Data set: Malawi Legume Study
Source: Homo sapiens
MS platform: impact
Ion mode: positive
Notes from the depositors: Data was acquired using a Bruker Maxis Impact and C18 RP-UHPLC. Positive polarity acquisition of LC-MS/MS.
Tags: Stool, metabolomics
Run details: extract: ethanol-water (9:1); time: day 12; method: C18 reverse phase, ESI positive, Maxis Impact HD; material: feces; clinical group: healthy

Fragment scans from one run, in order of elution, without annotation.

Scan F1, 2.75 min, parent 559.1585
ProductMz  rel_int
116.0500  0.093
132.1114  0.088
155.0885  0.107
157.0478  0.080
162.0542  1.000
164.0721  0.085
190.0521  0.647
191.0585  0.080
199.9734  0.080
208.0613  0.345
256.0995  0.083
334.0946  0.545
352.1044  0.380
377.2400  0.093
400.1578  0.080
436.2537  0.078
451.0344  0.090
480.9625  0.080
483.1358  0.088
513.1492  0.110
539.1902  0.083
556.2459  0.110

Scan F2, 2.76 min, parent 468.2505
ProductMz  rel_int
84.0460  0.087
147.0441  0.278
177.0525  0.403
182.1012  0.082
192.0696  0.105
254.1060  0.089
275.1780  0.156
292.2024  0.138
299.9100  0.082
303.0533  0.199
304.0537  0.263
307.3336  0.148
322.2113  0.140
339.1710  0.163
346.8611  0.082
355.1128  0.084
386.0708  0.082
445.0064  0.092
445.5287  0.082
452.1825  0.122
459.0177  0.089
468.2448  1.000

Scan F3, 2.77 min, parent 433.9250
ProductMz  rel_int
90.9928  0.052
110.0701  0.106
119.0496  0.276
146.1610  0.059
147.0443  1.000
148.0434  0.044
155.1150  0.042
156.0773  0.075
181.0475  0.056
195.1131  0.053
204.1022  0.816
218.1179  0.070
221.1309  0.091
274.1949  0.052
275.1742  0.180
292.2008  0.538
340.4128  0.044
352.1544  0.046
371.2297  0.042
396.2334  0.087
425.8362  0.054
432.2441  0.063

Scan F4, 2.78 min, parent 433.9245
ProductMz  rel_int
119.0482  0.142
146.1659  0.041
147.0441  1.000
156.0795  0.041
184.1501  0.024
203.1167  0.047
204.1022  0.407
218.1153  0.037
221.1297  0.037
274.1891  0.048
275.1751  0.118
292.2028  0.269
421.2175  0.027

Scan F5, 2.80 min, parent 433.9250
ProductMz  rel_int
86.0956  0.056
91.0583  0.026
119.0513  0.089
146.1661  0.021
147.0436  1.000
155.1205  0.027
156.0759  0.054
183.1452  0.036
203.1174  0.091
204.1012  0.474
221.1289  0.081
274.1942  0.077
275.1761  0.124
292.1332  0.025
292.1999  0.391
321.1912  0.023
357.2167  0.034
363.1675  0.021
369.7309  0.043
396.2239  0.034
420.2195  0.025
421.2096  0.045

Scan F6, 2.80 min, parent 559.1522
ProductMz  rel_int
134.0607  0.069
139.0394  0.075
162.0527  1.000
163.0567  0.092
183.0443  0.062
190.0457  0.243
191.0520  0.131
208.0632  0.482
216.0571  0.060
270.1467  0.060
281.1723  0.086
334.0932  0.314
335.0869  0.080
352.0053  0.062
352.1041  0.348
360.3009  0.071
370.9546  0.071
383.1996  0.075
406.2283  0.067
453.2149  0.062
487.1060  0.069
487.7667  0.075

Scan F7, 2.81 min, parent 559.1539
ProductMz  rel_int
116.0486  0.091
147.1098  0.065
162.0553  1.000
163.0683  0.087
186.0498  0.048
208.0624  0.288
209.0598  0.089
217.1090  0.046
254.0493  0.082
334.0874  0.163
340.0777  0.048
343.6886  0.058
352.1072  0.178
371.0284  0.053
390.2627  0.053
393.1912  0.048
457.0399  0.050
463.0172  0.053
472.9297  0.045
485.0963  0.048
515.5845  0.053
546.8597  0.053

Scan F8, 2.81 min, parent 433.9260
ProductMz  rel_int
86.0968  0.100
110.0718  0.113
119.0483  0.163
145.0266  0.107
147.0438  1.000
156.0763  0.071
177.0550  0.065
203.1165  0.085
204.1017  0.691
211.1417  0.074
218.1212  0.098
274.1900  0.064
275.1764  0.225
292.2037  0.313
294.1752  0.065
297.0388  0.057
322.1630  0.067
335.0474  0.065
348.1263  0.092
363.8805  0.097
396.2266  0.083
431.2225  0.070

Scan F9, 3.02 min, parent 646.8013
ProductMz  rel_int
95.0841  0.066
145.0510  0.137
153.0548  0.085
155.1193  0.064
177.0554  0.064
182.0795  0.068
227.1808  0.120
236.1242  0.083
352.0002  0.068
366.8569  0.068
385.2296  0.066
445.4447  0.066
457.2120  0.094
519.8052  0.076
520.1346  0.071
528.2708  0.132
535.7487  0.163
536.2399  0.085
537.1165  0.068
618.8080  0.083
644.0020  0.281
646.8003  1.000

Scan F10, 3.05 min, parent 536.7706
ProductMz  rel_int
137.0615  0.073
145.0420  0.089
158.0673  0.073
183.1635  0.092
198.1164  0.081
208.0757  0.073
265.1489  0.092
292.9413  0.076
308.0610  0.076
404.3748  0.079
423.9439  0.084
461.7153  0.079
472.0217  0.084
497.0612  0.094
501.7544  0.092
524.0073  0.094
527.7206  0.094
527.7687  1.000
528.2747  0.533
528.7657  0.205
529.2807  0.144
534.1158  0.084

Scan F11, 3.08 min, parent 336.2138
ProductMz  rel_int
110.9993  0.037
136.1086  0.039
147.0384  0.042
153.0715  0.047
156.0352  0.036
177.0067  0.035
197.1427  0.035
200.1328  0.036
207.0952  0.039
213.0819  0.033
229.1112  0.033
231.0443  0.036
231.0587  0.039
241.0042  0.051
244.1648  0.071
258.8929  0.037
264.0256  0.047
279.0587  0.036
282.1799  0.033
304.0544  0.036
318.6993  0.054
336.2162  1.000

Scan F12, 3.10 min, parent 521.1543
ProductMz  rel_int
117.0308  0.061
140.0316  0.056
145.0261  0.259
146.0364  0.069
149.0562  0.079
177.0552  1.000
179.0259  0.058
207.0509  0.067
209.9758  0.079
243.1206  0.065
244.0317  0.056
255.1101  0.086
265.1745  0.056
273.0045  0.069
301.1175  0.244
345.1064  0.092
363.1731  0.056
388.1308  0.061
395.0385  0.073
419.7115  0.086
449.0752  0.056
519.1510  0.075

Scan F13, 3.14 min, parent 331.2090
ProductMz  rel_int
109.9358  0.040
116.0515  0.037
118.0465  0.036
147.9474  0.030
162.0897  0.032
181.9465  0.027
228.9940  0.030
246.9801  0.035
254.9592  0.035
270.0652  0.032
280.0193  0.040
281.7272  0.030
283.9122  0.028
285.1094  0.032
289.0524  0.028
296.9962  0.040
300.0480  0.033
303.1905  0.038
309.2730  0.041
321.0359  0.030
329.1977  0.107
331.2104  1.000

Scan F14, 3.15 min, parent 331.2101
ProductMz  rel_int
91.0557  0.026
99.9887  0.022
105.0338  0.041
109.1024  0.029
138.0575  0.041
149.0578  0.145
161.0388  0.031
171.1986  0.020
183.1338  0.028
224.8993  0.041
244.1798  0.052
253.1407  0.022
264.7513  0.021
265.0834  0.041
266.8428  0.024
268.9655  0.038
285.1407  0.029
291.0532  0.031
302.0273  0.022
308.0757  0.039
329.1990  0.102
331.2101  1.000

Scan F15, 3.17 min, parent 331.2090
ProductMz  rel_int
77.0054  0.023
79.0487  0.024
95.0482  0.042
138.0674  0.022
139.1103  0.039
149.0585  0.099
172.0924  0.031
188.0044  0.032
215.0028  0.036
227.0746  0.024
238.1140  0.034
249.1502  0.051
263.0466  0.023
265.1445  0.024
266.9071  0.032
272.1578  0.024
284.0755  0.037
297.0297  0.024
312.1181  0.029
316.1249  0.037
329.1913  0.123
331.2086  1.000

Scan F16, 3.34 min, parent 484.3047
ProductMz  rel_int
110.0759  0.125
127.0383  0.077
156.0725  0.072
159.0619  0.066
169.0833  0.066
207.8797  0.066
220.9728  0.072
233.0789  0.083
291.0988  0.068
317.3905  0.081
330.2036  0.070
336.2372  0.066
402.9413  0.066
410.2497  0.068
416.0317  0.077
420.2995  0.066
438.2935  0.096
458.2780  0.091
466.2867  0.102
467.2024  0.068
475.0114  0.096
484.3041  1.000

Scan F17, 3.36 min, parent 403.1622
ProductMz  rel_int
140.9878  0.040
147.0416  0.035
164.9858  0.038
177.0544  0.043
187.9998  0.036
197.0789  0.040
220.0278  0.054
230.1629  0.056
269.1144  0.076
295.1922  0.038
308.9970  0.048
309.0934  0.052
323.8669  0.049
326.1939  0.083
328.1628  0.079
339.2215  0.065
341.1483  0.046
367.1631  0.054
367.9410  0.046
387.2395  0.062
400.3088  0.046
403.1659  1.000

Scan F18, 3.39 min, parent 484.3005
ProductMz  rel_int
110.0642  0.095
148.0833  0.078
156.0786  0.124
175.0379  0.087
264.9798  0.110
268.0258  0.095
271.1185  0.101
300.9195  0.087
316.9801  0.078
321.6951  0.090
351.6839  0.107
356.2242  0.090
408.0515  0.075
420.2785  0.124
428.7325  0.081
439.2917  0.098
464.9693  0.101
466.2754  0.118
473.2610  0.084
479.9974  0.075
481.1430  0.107
484.2997  1.000

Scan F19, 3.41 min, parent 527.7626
ProductMz  rel_int
133.1005  0.081
141.0651  0.081
161.1354  0.100
195.9636  0.087
209.1282  0.081
234.8066  0.084
271.2049  0.084
304.9650  0.091
309.3485  0.081
313.2096  0.084
337.2045  0.123
343.9515  0.100
357.0905  0.094
367.1366  0.084
384.9765  0.084
438.2213  0.097
456.7168  0.094
484.8462  0.100
485.1090  0.081
518.7635  0.094
525.2838  0.104
527.7620  1.000

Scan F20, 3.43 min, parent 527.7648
ProductMz  rel_int
97.0268  0.086
109.0655  0.059
136.0778  0.051
163.0565  0.108
212.1799  0.056
236.9386  0.052
241.0677  0.054
255.1973  0.079
257.0350  0.047
286.0651  0.058
414.3273  0.051
453.1900  0.058
456.2089  0.052
457.2193  0.082
462.2289  0.075
464.8757  0.068
482.7239  0.084
492.1863  0.051
497.1482  0.075
519.2686  0.063
524.6306  0.073
527.7678  1.000

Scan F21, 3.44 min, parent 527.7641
ProductMz  rel_int
85.0292  0.104
86.0909  0.055
95.0370  0.059
97.0282  0.055
163.0616  0.082
207.0648  0.075
248.2576  0.061
249.1019  0.059
295.1047  0.082
318.0109  0.057
329.0809  0.063
341.3177  0.057
353.2126  0.053
414.3541  0.071
456.1867  0.069
461.0835  0.059
461.3278  0.057
512.2703  0.075
519.7838  0.071
525.2869  0.102
525.7279  0.082
527.7624  1.000

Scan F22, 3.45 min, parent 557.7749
ProductMz  rel_int
121.1034  0.154
149.0985  0.127
150.0930  0.072
255.2181  0.102
295.1028  0.145
319.1082  0.097
329.0949  0.079
377.6769  0.081
383.1658  0.084
457.2047  0.233
457.3113  0.075
457.7094  0.192
519.2524  0.093
527.7685  0.973
528.1224  0.075
528.2663  0.389
528.7677  0.219
535.7421  0.091
548.7770  0.124
549.2897  0.086
550.1767  0.079
557.7766  1.000

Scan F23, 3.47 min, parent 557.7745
ProductMz  rel_int
122.1041  0.075
147.1112  0.069
149.0928  0.083
161.1294  0.071
360.7033  0.075
425.1774  0.097
457.2098  0.531
457.7129  0.251
458.1973  0.087
470.7343  0.099
474.3616  0.081
497.1329  0.128
519.2590  0.124
527.6483  0.083
527.7645  0.909
528.2657  0.440
528.7707  0.367
533.1432  0.110
535.1315  0.097
536.7476  0.134
549.2664  0.075
557.7786  1.000

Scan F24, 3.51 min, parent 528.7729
ProductMz  rel_int
85.0275  0.010
126.1250  0.012
127.0415  0.013
133.0504  0.011
145.0476  0.017
161.1339  0.012
163.0621  0.033
173.1293  0.010
255.2192  0.009
295.1019  0.021
416.3274  0.014
416.3580  0.017
451.0413  0.009
457.2043  0.051
457.7109  0.021
458.2130  0.018
459.2092  0.008
519.7679  0.027
520.2698  0.043
520.7729  0.022
527.2361  0.009
528.7723  1.000

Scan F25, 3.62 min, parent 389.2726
ProductMz  rel_int
83.0488  0.092
119.0489  0.111
134.0578  0.108
157.1002  0.137
166.0553  0.108
175.1473  0.099
185.1331  0.137
223.1542  0.137
229.1571  0.143
265.0746  0.105
285.0598  0.092
323.0659  0.092
335.2297  0.127
345.0628  0.096
353.2487  0.471
354.2470  0.137
360.0084  0.096
371.2601  1.000
372.2127  0.099
372.2655  0.118
378.0171  0.137
387.2479  0.306

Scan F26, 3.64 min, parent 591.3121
ProductMz  rel_int
121.1017  0.090
140.1811  0.092
166.0732  0.074
179.0538  0.076
180.1067  0.117
185.1056  0.078
204.0873  0.074
240.1582  0.065
262.9554  0.069
272.0693  0.071
283.1393  0.090
309.0299  0.074
337.1141  0.067
343.1654  1.000
344.1726  0.334
363.8337  0.085
460.1480  0.081
467.2300  0.210
529.1230  0.069
559.0509  0.074
568.1413  0.067
589.3091  0.108

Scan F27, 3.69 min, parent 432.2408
ProductMz  rel_int
117.0616  0.080
151.1062  0.114
189.1104  0.125
204.0878  0.083
215.1398  0.097
240.1059  0.105
245.0720  0.078
258.1141  0.277
275.1983  0.119
293.2142  0.338
294.2106  0.130
304.1311  0.136
350.1598  0.097
368.2232  0.125
378.8911  0.169
381.1621  0.083
396.2232  0.208
398.2440  0.125
399.2164  0.116
414.2275  0.139
415.2258  0.080
432.2370  1.000

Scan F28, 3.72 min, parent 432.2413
ProductMz  rel_int
115.0602  0.035
136.1069  0.037
159.0236  0.042
173.0257  0.062
194.1039  0.038
237.0388  0.061
240.0207  0.038
240.1046  0.078
258.1134  0.066
293.2095  0.227
294.2131  0.106
304.1216  0.271
347.1620  0.039
350.2099  0.065
369.2139  0.037
398.2309  0.038
411.1822  0.039
414.2337  0.296
415.1956  0.039
415.2393  0.088
416.2388  0.093
432.2404  1.000

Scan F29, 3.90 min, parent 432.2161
ProductMz  rel_int
109.1044  0.281
123.0690  0.173
151.1116  0.225
205.9147  0.168
216.1149  0.255
237.1241  0.179
240.1064  0.429
258.1204  0.291
284.2128  0.158
286.1090  0.434
293.2094  0.505
293.9760  0.179
304.1231  0.622
305.1259  0.225
325.1925  0.179
326.1936  0.199
368.2328  0.163
396.2239  0.219
413.4946  0.168
414.2275  1.000
415.2382  0.419
430.4082  0.179

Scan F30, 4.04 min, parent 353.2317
ProductMz  rel_int
81.0733  0.127
115.0545  0.076
142.0822  0.073
146.9757  0.079
157.0957  0.092
179.0692  0.068
186.0083  0.073
203.1746  0.081
218.9435  0.073
229.1605  0.070
230.1433  0.065
248.9919  0.095
264.9245  0.087
271.0788  0.079
294.0077  0.070
296.1088  0.079
316.8565  0.076
330.0330  0.070
330.1134  0.095
331.0569  0.122
335.3874  0.068
353.2325  1.000

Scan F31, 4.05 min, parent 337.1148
ProductMz  rel_int
84.0790  0.551
133.9719  0.530
144.0916  0.490
154.9991  0.775
161.0090  0.530
173.0967  0.612
174.0531  0.653
191.0393  0.469
222.0165  0.653
262.0979  0.510
262.2260  0.592
265.1149  0.592
271.1096  0.530
287.0067  0.530
289.9536  0.469
296.1552  0.469
307.0531  0.673
311.0280  1.000
312.9172  0.694
313.0517  0.490
313.9081  0.571
333.9684  0.694

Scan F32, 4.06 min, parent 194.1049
ProductMz  rel_int
107.0841  0.259
117.0003  0.341
123.0142  0.282
134.0146  0.224
135.0438  1.000
137.9653  0.212
141.1283  0.435
147.0299  0.247
163.0784  0.259
165.1154  0.259
170.0155  0.259
170.9784  0.365
176.1001  0.471
180.0303  0.435
185.1031  0.353
189.0074  0.247
190.0424  0.224

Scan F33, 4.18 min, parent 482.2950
ProductMz  rel_int
86.0980  0.100
88.0380  0.110
156.0730  0.107
158.1634  0.127
159.1152  0.107
177.1290  0.157
191.0952  0.110
208.0593  0.203
215.1800  0.120
231.1775  0.107
232.0923  0.110
242.9493  0.103
261.0960  0.143
277.9632  0.133
289.1166  0.123
422.8419  0.107
458.9744  0.117
464.2818  1.000
465.2906  0.440
466.2917  0.200
467.2724  0.120
467.3128  0.103

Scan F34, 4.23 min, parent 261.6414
ProductMz  rel_int
95.0825  0.075
145.0583  0.082
152.0728  0.087
155.0707  0.068
169.0769  0.105
171.1183  0.091
173.0570  0.066
193.0990  0.199
200.1136  0.066
201.1097  0.101
203.1109  0.136
205.1100  0.068
214.1140  0.194
215.1371  0.068
223.1170  0.302
232.1203  0.576
240.9253  0.082
241.1275  1.000
241.2941  0.084
247.0662  0.063
250.1310  0.625
259.1309  0.155

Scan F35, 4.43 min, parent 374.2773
ProductMz  rel_int
81.0718  0.110
91.0537  0.098
96.0894  0.098
109.0926  0.088
135.1102  0.104
147.1176  0.143
149.0622  0.098
149.1301  0.165
159.1148  0.265
161.1353  0.134
181.1225  0.113
228.1895  0.091
235.1717  0.137
279.1203  0.104
281.0561  0.094
295.9820  0.094
297.9888  0.091
300.0148  0.110
305.1233  0.094
355.2624  1.000
356.2663  0.314
356.3291  0.113

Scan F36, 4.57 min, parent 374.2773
ProductMz  rel_int
133.1013  0.044
145.1015  0.042
157.1003  0.026
159.1171  0.066
171.1165  0.031
185.1320  0.038
199.1479  0.053
211.1486  0.030
213.1642  0.064
227.1467  0.035
227.1805  0.041
239.1806  0.110
245.1525  0.090
247.1704  0.028
254.2040  0.061
255.2071  0.037
273.1852  0.030
337.2522  0.060
355.2639  1.000
356.2677  0.313
357.2734  0.044
374.2797  0.096

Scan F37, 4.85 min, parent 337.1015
ProductMz  rel_int
95.0851  0.047
107.9665  0.030
226.9755  0.029
258.8777  0.038
259.9299  0.081
271.8665  0.072
276.1264  0.043
277.0924  0.041
285.0565  0.029
298.1951  0.059
298.9182  0.038
305.0182  0.057
331.2152  0.045
332.3251  0.045
332.9071  0.039
335.1845  0.039
337.1044  1.000

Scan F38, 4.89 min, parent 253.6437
ProductMz  rel_int
112.9882  0.051
129.0636  0.051
144.1002  0.049
172.0990  0.058
175.1092  0.044
178.1058  0.049
187.1156  0.046
187.1508  0.044
189.0864  0.043
197.1320  0.044
206.1144  0.087
207.0162  0.047
213.1623  0.055
215.1191  0.212
215.1774  0.052
218.9612  0.054
219.1351  0.043
224.1258  1.000
233.1291  0.245
235.0958  0.041
242.1401  0.107
246.9064  0.052

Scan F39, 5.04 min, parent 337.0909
ProductMz  rel_int
135.1589  0.838
136.9333  0.514
139.0047  0.784
171.0488  0.703
178.0170  0.676
188.9214  0.703
214.0435  0.595
239.1373  0.838
242.0086  0.649
245.0469  1.000
272.9278  0.595
273.2186  0.703
280.8766  0.622
290.2519  0.514
291.1121  0.703
297.0741  0.622
298.1330  0.676
299.1933  0.865
303.1256  0.649
307.1478  0.514
322.2155  0.595
335.2206  0.838

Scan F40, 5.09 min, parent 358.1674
ProductMz  rel_int
98.9829  0.046
131.0012  0.056
147.0267  0.071
149.0089  0.052
149.8838  0.036
155.9867  0.041
156.0359  0.117
168.0340  0.035
170.9972  0.048
185.0332  0.041
201.0151  0.035
212.1302  0.036
219.0236  0.051
219.0489  0.058
239.0586  0.038
267.1347  0.036
277.1349  0.101
294.1534  0.037
304.1198  0.040
317.1816  0.092
345.0882  0.037
358.1662  1.000

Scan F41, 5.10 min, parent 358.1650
ProductMz  rel_int
95.0892  0.061
118.0290  0.080
129.1555  0.049
131.0019  0.044
139.8163  0.063
141.0325  0.049
149.0135  0.044
149.0617  0.083
156.0364  0.384
182.0152  0.066
189.0041  0.065
191.0231  0.080
215.0101  0.056
230.0606  0.051
277.1325  0.058
318.9851  0.061
324.2128  0.078
335.1928  0.114
349.1605  0.048
356.2433  0.053
356.2902  0.121
358.1675  1.000

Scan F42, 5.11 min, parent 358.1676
ProductMz  rel_int
85.0294  0.058
90.9707  0.046
95.0854  0.114
109.0647  0.058
110.0730  0.073
112.9901  0.046
145.1039  0.046
147.0338  0.050
149.0110  0.094
156.0368  0.154
169.0069  0.046
183.0000  0.050
243.1521  0.096
267.1303  0.050
268.9723  0.094
275.0380  0.052
277.1404  0.081
315.6957  0.058
326.9741  0.075
337.9747  0.075
342.0088  0.056
358.1672  1.000

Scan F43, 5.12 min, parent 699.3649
ProductMz  rel_int
234.9427  0.091
259.0957  0.073
267.1279  0.070
306.8874  0.075
335.1629  0.067
365.1074  0.089
377.0096  0.067
377.1392  0.081
383.2673  0.073
433.1341  0.070
437.1259  0.091
472.2458  0.073
497.5154  0.070
537.3101  0.124
538.3092  0.164
582.2090  0.067
582.9689  0.078
644.0134  0.070
654.2867  0.086
696.8650  0.091
697.4022  0.075
699.3613  1.000

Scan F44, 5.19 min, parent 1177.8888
ProductMz  rel_int
195.1385  0.023
339.2679  0.027
357.2796  1.000
358.2834  0.279
359.2856  0.035
375.2905  0.104
376.2931  0.026
785.5949  0.321
786.5979  0.169
787.6006  0.040

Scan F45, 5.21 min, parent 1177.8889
ProductMz  rel_int
339.2667  0.031
357.2797  1.000
358.2831  0.258
359.2867  0.030
375.2914  0.111
376.2951  0.039
785.5959  0.340
786.5998  0.175
787.6024  0.046

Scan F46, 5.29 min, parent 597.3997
ProductMz  rel_int
86.0983  0.105
119.0834  0.102
137.0598  0.115
141.0173  0.237
145.0093  0.105
187.1452  0.149
206.1717  0.112
217.1925  0.129
229.2045  0.115
283.2505  0.119
284.2486  0.115
313.2898  0.122
367.3346  1.000
368.3404  0.390
385.3455  0.820
386.3673  0.197
403.3547  0.122
495.0601  0.108
543.1271  0.105
552.1287  0.112
561.3822  0.214
581.1853  0.105

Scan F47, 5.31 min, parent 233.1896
ProductMz  rel_int
90.9751  0.082
92.0587  0.075
95.0843  0.079
98.0965  0.072
144.9970  0.095
160.0430  0.072
167.9496  0.128
170.9878  0.141
174.9008  0.069
179.0999  0.075
192.0997  0.125
192.9433  0.089
206.9706  0.069
217.0833  0.098
217.1569  0.331
229.9927  0.131
233.1926  1.000

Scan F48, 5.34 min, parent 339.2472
ProductMz  rel_int
81.0722  0.066
135.1157  0.069
157.1042  0.071
165.0892  0.056
180.8835  0.056
183.0661  0.053
192.8885  0.059
214.1241  0.059
222.9110  0.056
228.9110  0.056
239.0872  0.053
244.9755  0.059
256.1359  0.074
260.1640  0.092
265.1338  0.053
275.2128  0.069
284.0765  0.069
306.9047  0.056
337.0629  0.117
337.1051  1.000
337.1643  0.069
337.2361  0.074

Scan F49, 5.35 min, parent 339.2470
ProductMz  rel_int
121.0898  0.044
154.9722  0.040
200.0301  0.036
217.8674  0.040
219.0235  0.042
240.2292  0.040
273.7014  0.048
276.7715  0.040
291.1513  0.058
292.9014  0.038
293.1107  0.060
294.1160  0.036
295.1153  0.048
295.9667  0.052
296.1205  0.044
321.6714  0.038
330.2385  0.062
332.9661  0.052
337.0673  0.054
337.1042  1.000
337.2529  0.050
339.2462  0.292

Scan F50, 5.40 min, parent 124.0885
ProductMz  rel_int
84.9604  0.084
124.0869  1.000

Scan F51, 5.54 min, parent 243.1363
ProductMz  rel_int
83.0795  0.089
88.0402  0.045
102.0942  0.049
106.0073  0.066
118.0788  0.064
125.0305  0.036
134.0106  0.059
140.0026  0.049
142.9178  0.049
162.0054  0.040
169.0849  0.040
174.0372  0.042
179.1088  0.059
179.9974  0.068
220.9063  0.049
223.1041  0.051
225.1004  0.036
226.1740  0.064
238.0361  0.062
243.1370  1.000

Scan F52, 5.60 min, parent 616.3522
ProductMz  rel_int
125.9909  0.425
183.9550  0.625
245.9303  1.000
247.9289  0.837
267.9422  0.462
269.9414  0.587
274.9278  0.425
286.0699  0.675
289.9410  0.625
291.9399  0.500
292.9197  0.475
309.9538  0.725
311.9547  0.550
349.9627  0.625
396.9491  0.462
413.9809  0.438
450.2378  0.462
476.0029  0.987
478.0044  0.788
540.0079  0.600
558.0328  0.538
616.3513  0.612

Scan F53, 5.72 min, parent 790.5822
ProductMz  rel_int
117.0882  0.348
121.0261  0.424
184.0711  1.000
185.0780  0.561
255.0610  0.348
286.1450  0.348
316.9938  0.379
328.9789  0.379
351.1454  0.485
405.1623  0.394
407.3051  0.439
459.0721  0.424
491.0746  0.470
524.6801  0.394
572.0240  0.364
604.0640  0.348
636.8160  0.348
725.0190  0.682
731.4483  0.348
775.5778  0.333
787.5171  0.530
790.5928  0.682

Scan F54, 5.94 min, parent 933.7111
ProductMz  rel_int
319.1996  0.103
337.1698  0.026
337.2060  0.443
338.2110  0.112
343.2195  0.053
355.2169  1.000
356.2197  0.179
357.2185  0.044
373.2266  0.087
635.4587  0.979
636.4628  0.446
637.4609  0.071

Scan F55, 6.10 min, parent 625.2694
ProductMz  rel_int
243.9461  0.031
245.9357  0.040
247.9296  0.030
289.9478  0.021
290.9282  0.023
331.9575  0.028
351.9619  0.044
393.9745  0.048
415.9713  0.025
465.1953  0.022
477.9907  0.036
540.0095  0.075
558.0168  0.030
622.0310  1.000
623.0335  0.236
625.2677  0.111

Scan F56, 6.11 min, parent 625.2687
ProductMz  rel_int
232.9208  0.022
245.9382  0.043
267.9462  0.022
269.9391  0.034
274.9389  0.032
290.9305  0.027
309.9541  0.023
311.9539  0.021
331.9554  0.044
333.9563  0.020
393.9734  0.040
413.9771  0.032
475.9947  0.033
540.0056  0.141
541.0184  0.023
552.2486  0.031
558.0178  0.050
581.2855  0.024
622.0298  1.000
623.0331  0.216
625.2709  0.097

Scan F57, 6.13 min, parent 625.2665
ProductMz  rel_int
227.9288  0.025
243.9362  0.024
245.9378  0.038
246.9193  0.027
247.9318  0.049
269.9368  0.024
285.9529  0.029
288.9330  0.020
289.9431  0.054
290.9268  0.027
329.9618  0.021
331.9544  0.031
349.9597  0.022
393.9691  0.030
415.9708  0.021
475.9981  0.040
477.9925  0.065
540.0067  0.103
558.0142  0.021
622.0312  1.000
623.0330  0.215
625.2698  0.073

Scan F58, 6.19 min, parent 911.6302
ProductMz  rel_int
104.0911  0.052
104.1077  0.061
105.1077  0.050
226.1189  0.070
408.8699  0.048
443.2025  0.052
450.6788  0.039
518.2920  0.041
519.3403  0.045
522.9424  0.041
651.8754  0.039
657.2539  0.039
674.8623  0.039
702.7253  0.070
710.6934  0.041
774.9505  0.055
800.1617  0.061
834.6215  0.068
849.0806  0.045
870.9786  0.048
909.4086  0.041
911.6317  1.000

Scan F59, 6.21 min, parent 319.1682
ProductMz  rel_int
95.0792  0.186
139.0339  0.143
151.0901  0.130
151.1237  0.124
154.9453  0.193
159.1067  0.130
161.0790  0.224
166.8669  0.106
173.0481  0.130
195.1783  0.180
196.9054  0.168
198.9207  0.130
202.8939  0.137
210.9767  0.143
257.0316  0.130
267.0205  0.124
286.3351  0.311
296.0583  0.106
309.0721  0.124
319.1701  1.000

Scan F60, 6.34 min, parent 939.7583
ProductMz  rel_int
321.2093  0.053
339.2226  0.325
340.2254  0.072
345.2387  0.119
357.2333  0.483
358.2365  0.089
359.2391  0.022
375.2441  0.204
376.2470  0.039
639.4916  1.000
640.4938  0.371
641.4969  0.087
642.4994  0.025

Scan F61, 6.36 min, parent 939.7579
ProductMz  rel_int
91.9077  0.026
132.0038  0.027
299.1320  0.032
321.2109  0.085
322.2179  0.036
339.2221  0.137
340.2241  0.062
345.2525  0.024
357.2321  0.509
358.2332  0.072
359.2134  0.022
365.2721  0.022
375.2453  0.143
376.2504  0.057
429.1687  0.022
639.3885  0.030
639.4937  1.000
640.4932  0.478
641.4874  0.050
645.5112  0.028
710.9236  0.024
862.3430  0.024

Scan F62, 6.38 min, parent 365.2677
ProductMz  rel_int
81.0627  0.060
151.0773  0.057
152.0927  0.062
161.1170  0.071
165.1665  0.065
166.0876  0.068
171.0399  0.074
190.9583  0.054
221.1906  0.054
244.0519  0.062
276.9150  0.060
282.9955  0.071
323.1924  0.089
337.0190  0.062
342.2121  0.083
355.8107  0.098
357.1924  0.113
361.7783  0.060
362.9637  0.062
363.2559  0.208
363.2946  0.074
365.2703  1.000

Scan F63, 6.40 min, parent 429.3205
ProductMz  rel_int
85.0264  0.086
89.0557  0.062
98.9025  0.068
98.9816  0.074
123.1106  0.056
142.0781  0.056
192.0429  0.053
237.2218  0.068
309.2330  0.062
313.0888  0.083
340.2231  0.071
348.1904  0.092
353.0131  0.083
358.2323  0.187
371.1834  0.068
373.0905  0.089
405.1140  0.077
426.3721  0.140
427.1142  0.056
427.2950  0.080
427.3530  0.196
429.3251  1.000
